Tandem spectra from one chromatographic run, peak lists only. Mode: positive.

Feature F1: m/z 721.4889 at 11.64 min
> 186.123 11
> 371.241 11
> 409.267 15
> 409.767 12
> 496.329 10
> 525.352 12
> 525.847 12
> 548.347 12
> 554.373 13
> 656.431 10
> 719.272 15
> 719.522 12
> 719.883 12
> 721.490 100

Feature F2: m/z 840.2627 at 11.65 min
> 117.091 47
> 175.133 49
> 380.246 44
> 409.267 63
> 438.288 78
> 467.309 100
> 496.333 87
> 496.831 61
> 525.351 81
> 525.854 54
> 554.375 57
> 583.392 54
> 612.412 47
> 838.564 44

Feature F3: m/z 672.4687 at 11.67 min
> 108.084 70
> 186.125 77
> 371.245 61
> 395.254 70
> 409.264 76
> 438.283 89
> 467.306 100
> 496.331 80
> 511.334 71
> 525.363 65
> 554.878 71
> 583.394 62
> 583.895 68
> 641.420 62

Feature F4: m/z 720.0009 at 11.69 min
> 99.082 98
> 186.122 69
> 429.280 70
> 431.280 69
> 438.282 85
> 487.327 65
> 490.320 70
> 496.321 70
> 569.376 66
> 612.422 72
> 641.436 66
> 664.941 72
> 717.737 100
> 718.484 67

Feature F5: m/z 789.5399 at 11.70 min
> 117.090 100
> 144.075 48
> 177.111 35
> 184.076 48
> 233.178 44
> 563.370 35
> 592.374 33
> 672.439 35
> 693.456 34
> 736.494 34
> 753.995 55
> 754.243 39
> 787.032 35
> 789.529 45

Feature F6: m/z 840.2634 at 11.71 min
> 380.248 51
> 409.269 50
> 438.288 79
> 447.293 45
> 467.308 100
> 467.810 52
> 496.329 79
> 525.350 99
> 525.852 50
> 554.372 62
> 583.391 71
> 612.416 49
> 795.544 49
> 838.557 56

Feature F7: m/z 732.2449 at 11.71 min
> 173.099 5
> 175.133 7
> 233.175 5
> 409.270 8
> 438.285 9
> 467.305 7
> 496.330 8
> 525.853 6
> 541.342 5
> 554.372 5
> 570.364 5
> 583.392 5
> 670.956 5
> 732.242 100

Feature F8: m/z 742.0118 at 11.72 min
> 438.291 95
> 467.310 100
> 496.329 56
> 505.329 68
> 525.351 69
> 554.368 64
> 583.388 60
> 641.422 70
> 679.451 62
> 737.486 75
> 739.495 68
> 739.679 59
> 739.894 64
> 740.088 65

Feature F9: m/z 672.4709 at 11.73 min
> 137.108 47
> 389.250 49
> 409.272 58
> 438.294 48
> 467.817 71
> 496.328 100
> 505.334 61
> 511.343 76
> 525.348 68
> 525.850 63
> 554.370 53
> 583.398 52
> 598.404 59
> 651.423 47

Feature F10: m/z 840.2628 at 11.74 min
> 117.091 52
> 380.247 53
> 409.267 79
> 438.288 94
> 467.309 100
> 496.331 82
> 525.354 79
> 525.853 58
> 554.370 67
> 583.392 57
> 583.892 48
> 795.545 53
> 838.309 72
> 838.559 88

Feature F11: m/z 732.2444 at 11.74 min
> 117.093 8
> 175.133 4
> 389.249 4
> 409.267 4
> 447.292 4
> 467.310 5
> 496.332 8
> 512.327 5
> 525.352 6
> 554.364 5
> 583.394 5
> 686.450 5
> 711.448 5
> 732.244 100

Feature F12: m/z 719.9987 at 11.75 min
> 117.092 100
> 409.269 63
> 438.288 75
> 447.289 52
> 468.299 47
> 475.307 46
> 496.334 51
> 496.835 46
> 554.367 49
> 607.390 47
> 612.417 46
> 612.915 54
> 663.456 60
> 717.477 67

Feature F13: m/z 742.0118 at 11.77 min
> 117.092 81
> 186.125 85
> 409.267 87
> 441.281 61
> 447.277 59
> 467.309 100
> 496.325 91
> 496.831 61
> 525.852 68
> 583.887 66
> 621.903 57
> 679.456 99
> 737.502 76
> 739.687 75

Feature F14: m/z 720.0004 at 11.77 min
> 117.092 63
> 186.124 51
> 432.269 57
> 460.293 62
> 467.304 88
> 495.268 84
> 496.329 70
> 551.332 100
> 554.371 89
> 583.384 51
> 606.392 77
> 607.401 81
> 665.441 52
> 685.441 78

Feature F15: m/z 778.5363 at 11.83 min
> 233.176 51
> 387.241 68
> 446.282 49
> 525.345 100
> 554.377 51
> 583.404 51
> 722.482 52
> 743.255 51
> 743.520 49
> 766.501 53
> 776.030 54
> 776.269 75
> 776.523 72
> 778.531 69

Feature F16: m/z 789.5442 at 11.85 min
> 115.076 58
> 117.092 96
> 175.135 74
> 186.124 54
> 233.179 48
> 307.261 53
> 371.236 64
> 438.293 88
> 455.271 49
> 496.332 89
> 525.346 100
> 525.856 51
> 754.501 65
> 787.521 51

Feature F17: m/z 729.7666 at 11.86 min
> 363.199 65
> 409.266 100
> 438.290 77
> 438.796 78
> 483.305 72
> 496.332 87
> 525.350 63
> 541.339 70
> 554.370 76
> 554.874 75
> 583.389 85
> 628.412 94
> 685.435 84
> 686.447 93

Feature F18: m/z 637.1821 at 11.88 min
> 117.090 9
> 409.269 9
> 429.289 6
> 438.284 12
> 447.291 5
> 467.311 20
> 496.333 7
> 525.347 10
> 554.876 5
> 583.398 6
> 583.881 7
> 621.414 5
> 637.184 100

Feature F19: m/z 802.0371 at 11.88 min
> 99.082 8
> 117.092 14
> 175.132 11
> 233.175 10
> 467.312 10
> 496.331 11
> 525.350 8
> 525.853 13
> 554.362 13
> 583.390 11
> 583.895 8
> 593.362 9
> 622.376 8
> 802.037 100

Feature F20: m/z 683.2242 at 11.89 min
> 157.109 62
> 388.240 64
> 409.268 93
> 467.308 93
> 467.805 75
> 475.301 63
> 496.323 78
> 505.333 74
> 525.341 100
> 554.360 88
> 554.878 62
> 620.409 62
> 679.467 59
> 680.455 63

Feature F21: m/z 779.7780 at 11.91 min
> 115.076 5
> 117.092 5
> 175.132 6
> 186.122 6
> 467.304 5
> 482.814 5
> 496.324 5
> 742.994 5
> 743.253 5
> 743.505 9
> 776.513 6
> 776.747 5
> 777.526 5
> 779.774 100

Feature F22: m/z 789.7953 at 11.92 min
> 99.081 69
> 117.093 100
> 175.132 65
> 233.177 59
> 438.287 57
> 467.306 57
> 485.302 68
> 496.330 70
> 525.344 71
> 641.427 69
> 670.968 52
> 737.489 56
> 754.250 68
> 787.542 56

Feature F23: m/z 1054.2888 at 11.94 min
> 133.086 5
> 245.225 7
> 263.235 14
> 264.240 4
> 281.250 4
> 307.263 38
> 308.269 6
> 482.314 3
> 583.471 5
> 657.365 13
> 701.397 8
> 914.168 5
> 963.617 5
> 1054.287 100

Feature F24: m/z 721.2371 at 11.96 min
> 175.135 5
> 409.268 5
> 432.272 5
> 435.273 4
> 438.298 5
> 467.308 7
> 496.334 5
> 525.345 6
> 577.372 4
> 583.387 7
> 664.434 4
> 679.464 5
> 719.475 5
> 721.235 100

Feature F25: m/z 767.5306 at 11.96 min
> 115.075 42
> 166.132 56
> 175.133 42
> 186.125 38
> 233.178 45
> 446.298 41
> 475.301 38
> 490.314 42
> 496.329 58
> 554.871 41
> 656.433 48
> 764.755 40
> 765.265 96
> 765.519 100

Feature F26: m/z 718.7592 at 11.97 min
> 175.134 64
> 313.201 56
> 374.228 59
> 380.242 55
> 389.251 66
> 431.283 91
> 438.291 100
> 467.310 81
> 496.327 70
> 548.350 90
> 554.373 90
> 606.397 87
> 635.406 58
> 664.430 57

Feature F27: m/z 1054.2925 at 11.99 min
> 144.076 4
> 245.231 8
> 263.239 17
> 307.263 42
> 308.267 5
> 482.314 7
> 583.476 4
> 657.367 12
> 658.374 4
> 701.388 8
> 914.174 5
> 963.619 5
> 964.624 7
> 1054.286 100

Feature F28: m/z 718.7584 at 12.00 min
> 117.091 78
> 175.132 61
> 380.242 55
> 409.268 73
> 432.267 63
> 447.294 71
> 467.305 100
> 490.309 68
> 496.335 51
> 525.347 54
> 548.356 64
> 554.366 83
> 612.415 56
> 635.419 63

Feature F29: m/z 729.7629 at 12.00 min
> 175.135 60
> 380.247 56
> 409.271 51
> 425.260 55
> 438.290 100
> 454.282 54
> 496.333 64
> 525.347 51
> 554.372 91
> 583.391 78
> 686.445 73
> 687.448 49
> 710.226 49
> 715.972 49

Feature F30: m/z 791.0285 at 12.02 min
> 117.091 10
> 175.133 11
> 380.746 6
> 409.266 10
> 426.249 8
> 467.320 7
> 496.330 12
> 524.342 7
> 525.354 10
> 549.345 7
> 641.431 9
> 670.457 7
> 788.531 9
> 791.030 100

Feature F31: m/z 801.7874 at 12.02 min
> 117.091 16
> 175.132 10
> 409.265 11
> 467.308 10
> 496.327 9
> 554.369 11
> 583.899 8
> 612.411 14
> 622.380 8
> 641.443 9
> 757.503 8
> 757.763 10
> 800.041 9
> 801.786 100

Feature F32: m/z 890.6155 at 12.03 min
> 117.090 9
> 157.122 5
> 175.135 6
> 186.124 5
> 307.262 13
> 447.293 5
> 511.834 5
> 540.359 5
> 598.403 6
> 841.915 12
> 842.249 7
> 842.579 5
> 888.610 6
> 890.611 100

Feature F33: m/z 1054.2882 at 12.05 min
> 121.095 4
> 245.226 4
> 263.239 10
> 281.244 4
> 307.264 41
> 308.264 6
> 482.320 4
> 657.369 10
> 701.398 11
> 864.714 4
> 914.162 4
> 963.628 5
> 1050.720 3
> 1054.288 100

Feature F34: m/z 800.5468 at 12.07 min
> 117.088 57
> 175.134 63
> 233.176 78
> 467.308 100
> 496.327 84
> 525.351 73
> 583.388 75
> 670.459 83
> 699.473 54
> 709.461 56
> 757.750 66
> 779.790 67
> 780.032 70
> 780.279 74

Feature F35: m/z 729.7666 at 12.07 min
> 133.085 60
> 389.249 71
> 409.769 61
> 425.258 58
> 438.291 91
> 454.287 60
> 467.308 64
> 496.329 100
> 503.996 58
> 525.349 65
> 525.855 62
> 583.394 95
> 583.894 68
> 628.907 61

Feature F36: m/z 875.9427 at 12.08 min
> 117.088 8
> 175.131 7
> 307.263 15
> 431.279 6
> 438.291 7
> 460.301 5
> 467.309 5
> 554.379 5
> 554.877 5
> 838.052 6
> 838.311 7
> 838.567 8
> 873.610 6
> 875.936 100

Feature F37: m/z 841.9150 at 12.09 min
> 409.268 6
> 438.289 7
> 467.307 10
> 496.329 12
> 525.351 8
> 554.371 6
> 583.394 6
> 838.055 8
> 838.310 14
> 838.561 22
> 838.808 13
> 839.063 6
> 839.316 6
> 841.913 100

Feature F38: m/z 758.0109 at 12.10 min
> 175.134 7
> 479.309 7
> 555.357 7
> 720.985 15
> 721.235 16
> 721.481 9
> 721.721 7
> 737.503 6
> 743.476 7
> 754.255 13
> 754.511 15
> 755.022 6
> 755.484 6
> 758.010 100

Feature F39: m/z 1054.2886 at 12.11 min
> 177.112 4
> 245.229 8
> 263.235 10
> 264.240 5
> 281.250 5
> 307.263 32
> 308.267 8
> 309.272 5
> 583.473 4
> 657.373 6
> 658.370 5
> 701.397 6
> 963.628 6
> 1054.284 100

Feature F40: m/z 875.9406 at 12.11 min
> 186.125 6
> 307.261 5
> 438.789 5
> 460.302 8
> 467.309 7
> 496.327 5
> 547.368 5
> 612.411 5
> 679.458 5
> 838.056 5
> 838.311 7
> 838.564 7
> 873.591 5
> 875.936 100

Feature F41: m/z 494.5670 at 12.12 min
> 336.808 5
> 381.797 4
> 494.569 100

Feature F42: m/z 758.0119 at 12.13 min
> 99.080 8
> 133.086 8
> 403.246 7
> 445.294 7
> 453.295 8
> 455.290 7
> 649.424 9
> 664.438 7
> 720.987 11
> 721.231 13
> 754.257 14
> 754.503 11
> 754.753 11
> 758.012 100

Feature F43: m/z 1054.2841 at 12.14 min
> 147.119 3
> 165.125 5
> 245.225 10
> 263.238 9
> 307.264 30
> 308.268 7
> 583.469 6
> 657.365 9
> 658.373 3
> 701.410 5
> 914.151 4
> 963.620 6
> 964.635 6
> 1054.288 100

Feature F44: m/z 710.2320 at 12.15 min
> 117.091 5
> 410.255 6
> 438.280 6
> 467.309 6
> 496.330 6
> 525.348 7
> 554.364 9
> 583.386 6
> 613.400 6
> 706.485 5
> 706.824 7
> 707.156 5
> 707.481 5
> 710.230 100

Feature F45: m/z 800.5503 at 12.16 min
> 117.090 100
> 133.089 44
> 447.300 45
> 467.307 46
> 525.361 51
> 538.678 41
> 583.385 48
> 612.416 48
> 757.512 43
> 757.761 56
> 758.268 40
> 779.781 48
> 780.029 63
> 780.274 57

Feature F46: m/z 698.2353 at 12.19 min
> 117.093 100
> 351.219 53
> 371.242 62
> 380.240 83
> 389.255 73
> 409.263 79
> 438.285 73
> 438.791 57
> 446.283 81
> 447.291 62
> 460.302 57
> 467.306 79
> 525.348 65
> 679.460 55

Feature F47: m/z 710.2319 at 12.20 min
> 108.087 5
> 117.092 5
> 447.294 4
> 467.309 5
> 467.812 5
> 468.303 5
> 497.319 6
> 525.353 6
> 554.371 5
> 584.392 5
> 621.417 5
> 706.482 7
> 707.149 5
> 710.231 100

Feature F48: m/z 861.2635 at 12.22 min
> 409.262 5
> 438.287 8
> 467.309 8
> 467.808 7
> 496.328 8
> 525.353 11
> 525.851 7
> 554.375 6
> 554.867 6
> 583.900 7
> 737.506 6
> 816.554 6
> 841.581 5
> 861.260 100

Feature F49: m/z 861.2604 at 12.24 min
> 380.247 7
> 409.267 8
> 438.288 7
> 467.306 10
> 467.814 9
> 496.327 8
> 525.349 8
> 525.852 6
> 554.374 11
> 583.390 7
> 612.413 6
> 795.545 7
> 853.575 6
> 861.261 100

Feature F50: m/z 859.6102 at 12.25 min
> 117.091 82
> 175.131 53
> 409.267 83
> 438.296 58
> 447.295 52
> 467.312 100
> 467.810 63
> 496.330 94
> 525.351 70
> 525.856 60
> 554.371 83
> 583.392 84
> 795.545 52
> 816.802 53

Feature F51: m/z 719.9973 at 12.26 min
> 117.091 66
> 374.228 66
> 380.249 100
> 409.275 64
> 432.273 100
> 438.285 82
> 467.309 78
> 467.811 86
> 496.326 65
> 525.348 79
> 548.351 68
> 554.371 84
> 583.393 77
> 664.433 65

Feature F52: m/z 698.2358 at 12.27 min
> 380.749 50
> 409.274 54
> 409.761 55
> 438.294 52
> 438.788 74
> 447.293 70
> 467.313 100
> 496.328 68
> 496.825 55
> 525.349 86
> 554.359 76
> 583.393 53
> 637.420 52
> 695.478 67

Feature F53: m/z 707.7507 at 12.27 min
> 117.091 39
> 409.262 65
> 409.767 36
> 410.263 40
> 439.281 40
> 467.309 47
> 468.301 33
> 496.326 65
> 497.327 38
> 525.350 58
> 612.412 55
> 641.429 38
> 704.867 37
> 706.147 100

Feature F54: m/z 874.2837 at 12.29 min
> 117.092 49
> 175.134 54
> 307.262 100
> 402.255 54
> 438.291 61
> 447.291 53
> 460.301 69
> 467.307 57
> 489.323 59
> 554.374 79
> 605.399 55
> 871.078 65
> 871.334 100
> 871.577 50

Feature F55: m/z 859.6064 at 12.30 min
> 117.091 59
> 175.135 40
> 409.266 65
> 438.287 76
> 467.309 100
> 496.332 68
> 525.348 61
> 554.371 54
> 583.396 43
> 583.893 37
> 612.921 40
> 641.432 59
> 795.542 48
> 816.552 43

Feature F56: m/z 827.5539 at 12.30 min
> 99.081 7
> 115.077 8
> 175.132 7
> 307.261 8
> 331.204 7
> 790.522 7
> 790.785 16
> 791.283 9
> 816.046 7
> 816.292 7
> 824.227 7
> 824.559 14
> 824.896 9
> 827.553 100

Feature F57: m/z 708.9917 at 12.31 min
> 186.125 56
> 438.291 51
> 438.791 53
> 467.314 64
> 496.326 52
> 525.349 54
> 554.373 68
> 554.872 50
> 555.363 49
> 671.453 56
> 706.150 97
> 706.484 100
> 706.813 70
> 707.484 45

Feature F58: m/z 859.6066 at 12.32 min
> 117.092 64
> 307.261 56
> 409.260 96
> 438.289 92
> 467.306 84
> 496.329 78
> 525.347 75
> 525.856 80
> 554.374 95
> 554.879 69
> 583.392 100
> 612.413 65
> 737.496 66
> 816.554 63

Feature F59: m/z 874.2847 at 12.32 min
> 117.090 48
> 175.133 66
> 307.262 61
> 431.277 73
> 438.287 56
> 460.301 49
> 467.308 89
> 518.339 52
> 634.416 49
> 871.082 61
> 871.334 50
> 871.574 100
> 871.826 70
> 872.572 81

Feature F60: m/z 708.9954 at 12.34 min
> 117.092 92
> 175.136 82
> 380.250 75
> 409.266 63
> 439.277 99
> 467.304 63
> 496.327 100
> 526.838 58
> 612.412 75
> 613.909 63
> 641.438 64
> 706.152 82
> 706.486 96
> 706.818 68

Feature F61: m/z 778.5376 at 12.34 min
> 175.133 59
> 438.292 82
> 467.312 59
> 496.328 100
> 509.665 52
> 525.359 55
> 525.852 71
> 554.371 71
> 583.394 88
> 583.901 51
> 607.385 58
> 612.414 51
> 641.442 89
> 758.014 62

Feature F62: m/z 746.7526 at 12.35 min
> 186.127 7
> 380.247 7
> 389.251 7
> 453.289 7
> 482.306 7
> 584.384 7
> 642.430 7
> 709.984 9
> 710.484 7
> 743.005 7
> 743.256 13
> 743.507 21
> 743.756 8
> 746.754 100

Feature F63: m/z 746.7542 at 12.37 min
> 133.082 7
> 157.120 6
> 424.275 5
> 438.295 5
> 446.279 6
> 585.397 5
> 710.231 5
> 710.733 6
> 743.254 6
> 743.775 8
> 744.506 6
> 744.835 5
> 745.004 6
> 746.755 100

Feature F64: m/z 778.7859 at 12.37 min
> 409.265 63
> 438.285 71
> 447.294 86
> 467.305 100
> 467.810 92
> 496.337 75
> 525.357 85
> 525.850 70
> 526.350 69
> 554.368 67
> 583.393 78
> 583.886 64
> 665.932 65
> 758.001 88

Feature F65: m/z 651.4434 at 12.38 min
> 351.234 8
> 409.768 8
> 438.290 11
> 438.792 10
> 447.295 7
> 467.306 13
> 496.839 8
> 497.327 8
> 525.354 11
> 554.382 9
> 563.378 7
> 649.445 14
> 649.546 7
> 651.443 100

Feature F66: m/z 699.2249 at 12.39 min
> 117.093 5
> 409.264 5
> 447.297 4
> 467.313 5
> 475.308 5
> 496.324 7
> 504.322 5
> 518.339 4
> 525.345 7
> 554.363 5
> 620.406 5
> 670.954 5
> 679.452 4
> 699.226 100

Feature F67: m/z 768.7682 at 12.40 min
> 117.092 7
> 233.175 5
> 409.263 6
> 438.289 7
> 467.310 5
> 518.347 6
> 525.356 7
> 525.853 5
> 554.364 9
> 583.390 7
> 621.406 5
> 641.438 5
> 757.528 5
> 768.767 100

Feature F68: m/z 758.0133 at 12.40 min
> 115.077 6
> 175.132 8
> 186.126 6
> 389.235 5
> 409.275 5
> 447.289 5
> 467.311 7
> 496.330 6
> 554.372 6
> 563.371 5
> 612.421 7
> 670.455 6
> 708.462 6
> 758.013 100

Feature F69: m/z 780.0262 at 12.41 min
> 117.092 9
> 409.268 7
> 438.290 7
> 447.292 7
> 451.281 8
> 467.308 9
> 525.354 13
> 554.375 9
> 583.396 17
> 641.439 7
> 665.429 10
> 670.457 8
> 777.516 8
> 780.024 100

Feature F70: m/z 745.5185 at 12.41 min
> 108.088 50
> 175.127 45
> 380.748 39
> 409.259 42
> 438.286 54
> 525.847 43
> 533.352 41
> 562.366 46
> 612.916 44
> 707.473 38
> 710.718 38
> 736.504 45
> 742.998 100
> 743.509 74

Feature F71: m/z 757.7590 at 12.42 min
> 99.081 6
> 115.075 5
> 157.122 5
> 389.237 5
> 438.293 6
> 467.316 6
> 496.325 6
> 496.821 5
> 554.374 5
> 583.389 7
> 670.960 4
> 708.461 5
> 710.492 5
> 757.760 100

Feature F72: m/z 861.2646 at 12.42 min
> 117.092 4
> 380.246 5
> 409.268 6
> 438.288 7
> 447.294 4
> 467.308 8
> 496.331 9
> 525.350 7
> 554.368 7
> 583.393 6
> 583.895 4
> 612.914 4
> 641.937 5
> 861.261 100

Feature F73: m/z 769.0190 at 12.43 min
> 117.091 8
> 382.222 5
> 409.270 8
> 438.286 10
> 467.308 9
> 496.327 8
> 496.839 5
> 525.349 7
> 554.373 10
> 612.912 6
> 641.438 6
> 672.430 6
> 757.515 6
> 769.017 100

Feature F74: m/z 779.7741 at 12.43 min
> 117.090 8
> 409.268 8
> 438.291 11
> 496.331 10
> 525.352 13
> 554.878 10
> 612.418 9
> 723.474 9
> 728.505 9
> 737.502 8
> 777.518 8
> 777.710 8
> 777.909 10
> 779.773 100

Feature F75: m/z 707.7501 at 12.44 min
> 409.266 57
> 410.260 53
> 439.287 54
> 447.302 47
> 467.316 63
> 496.328 72
> 525.350 68
> 526.337 52
> 545.362 49
> 554.371 73
> 583.393 59
> 584.376 66
> 584.889 68
> 704.662 100

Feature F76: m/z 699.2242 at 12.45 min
> 175.134 6
> 380.244 6
> 388.244 9
> 417.270 5
> 475.307 5
> 504.330 6
> 525.353 6
> 583.395 7
> 583.892 5
> 612.411 6
> 620.414 6
> 620.909 5
> 679.454 7
> 699.221 100

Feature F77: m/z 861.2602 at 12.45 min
> 117.091 5
> 157.121 4
> 409.265 7
> 438.286 8
> 467.310 9
> 467.811 7
> 496.330 8
> 525.351 7
> 525.853 6
> 554.372 5
> 612.416 6
> 641.431 4
> 795.546 5
> 861.262 100

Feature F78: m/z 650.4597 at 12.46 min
> 233.176 38
> 351.226 37
> 409.275 60
> 438.791 52
> 447.294 54
> 467.312 38
> 496.335 89
> 505.348 38
> 525.357 71
> 554.373 57
> 583.397 79
> 583.892 67
> 647.461 100
> 648.468 60

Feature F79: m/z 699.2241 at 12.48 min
> 99.080 4
> 117.088 5
> 417.265 6
> 438.286 5
> 446.289 4
> 496.329 6
> 525.339 6
> 554.372 5
> 554.866 4
> 583.401 4
> 591.388 5
> 620.418 4
> 641.436 5
> 699.223 100

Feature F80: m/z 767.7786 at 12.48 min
> 115.076 61
> 117.091 89
> 409.263 100
> 438.291 68
> 467.313 80
> 467.812 67
> 496.330 96
> 496.831 75
> 583.392 65
> 625.378 75
> 641.438 73
> 737.498 61
> 764.515 92
> 765.526 62

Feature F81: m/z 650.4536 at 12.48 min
> 175.131 61
> 380.246 65
> 409.271 37
> 438.290 41
> 447.295 45
> 467.304 38
> 467.813 39
> 496.329 100
> 525.857 37
> 554.357 55
> 554.877 56
> 647.455 53
> 648.465 45
> 650.456 38

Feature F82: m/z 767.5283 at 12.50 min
> 99.080 55
> 117.092 78
> 389.250 57
> 467.309 100
> 467.815 67
> 496.328 54
> 525.350 96
> 527.328 49
> 554.372 63
> 554.878 58
> 583.387 65
> 612.411 81
> 641.440 53
> 764.516 55

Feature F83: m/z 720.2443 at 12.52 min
> 438.286 65
> 461.295 56
> 496.331 85
> 525.343 100
> 577.371 60
> 699.466 53
> 699.726 69

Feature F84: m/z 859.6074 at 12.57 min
> 117.091 56
> 380.248 49
> 409.269 63
> 438.288 78
> 467.308 100
> 496.329 73
> 496.832 63
> 525.350 98
> 554.372 76
> 554.871 52
> 583.393 91
> 583.895 55
> 612.912 47
> 737.502 49

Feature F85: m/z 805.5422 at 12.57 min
> 133.086 7
> 157.124 6
> 439.284 6
> 454.302 6
> 497.324 6
> 512.330 5
> 768.518 10
> 769.023 7
> 801.788 10
> 802.034 16
> 802.297 8
> 802.545 9
> 803.287 5
> 805.540 100

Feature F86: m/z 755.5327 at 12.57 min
> 117.091 87
> 186.123 77
> 389.238 78
> 438.295 89
> 467.308 94
> 563.365 59
> 583.395 60
> 679.446 61
> 699.474 66
> 708.463 68
> 735.998 100
> 737.487 79
> 752.535 73
> 753.505 59

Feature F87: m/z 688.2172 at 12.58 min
> 117.088 7
> 409.269 9
> 424.272 6
> 438.284 7
> 445.294 9
> 453.286 7
> 511.330 6
> 525.355 12
> 540.354 8
> 554.373 6
> 684.460 7
> 684.655 7
> 685.438 8
> 688.215 100

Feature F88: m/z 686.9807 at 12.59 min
> 380.249 29
> 424.275 33
> 438.289 64
> 467.312 41
> 496.330 37
> 511.326 43
> 540.352 29
> 554.373 50
> 583.395 28
> 684.050 62
> 684.250 50
> 684.458 100
> 684.662 46
> 685.434 34

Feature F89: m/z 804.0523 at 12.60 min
> 117.091 62
> 233.176 35
> 511.333 32
> 584.382 31
> 591.886 34
> 768.769 49
> 768.913 31
> 769.017 36
> 801.051 31
> 801.535 34
> 801.796 100
> 802.043 80
> 802.284 50
> 802.530 31

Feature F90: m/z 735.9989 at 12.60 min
> 117.093 9
> 380.240 8
> 431.276 6
> 438.293 7
> 467.312 10
> 511.340 8
> 577.375 7
> 583.900 9
> 670.953 7
> 699.482 8
> 721.241 11
> 732.237 6
> 732.752 9
> 735.998 100

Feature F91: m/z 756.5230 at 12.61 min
> 117.089 54
> 175.131 47
> 409.270 80
> 438.289 59
> 447.278 61
> 467.309 92
> 476.294 48
> 496.328 58
> 525.354 100
> 554.366 56
> 563.367 67
> 583.394 75
> 650.432 68
> 737.491 55

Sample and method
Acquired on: maXis
Run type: blank
Method: no injection blank
Title: GFOP - Food - Plate15 grain
Accession: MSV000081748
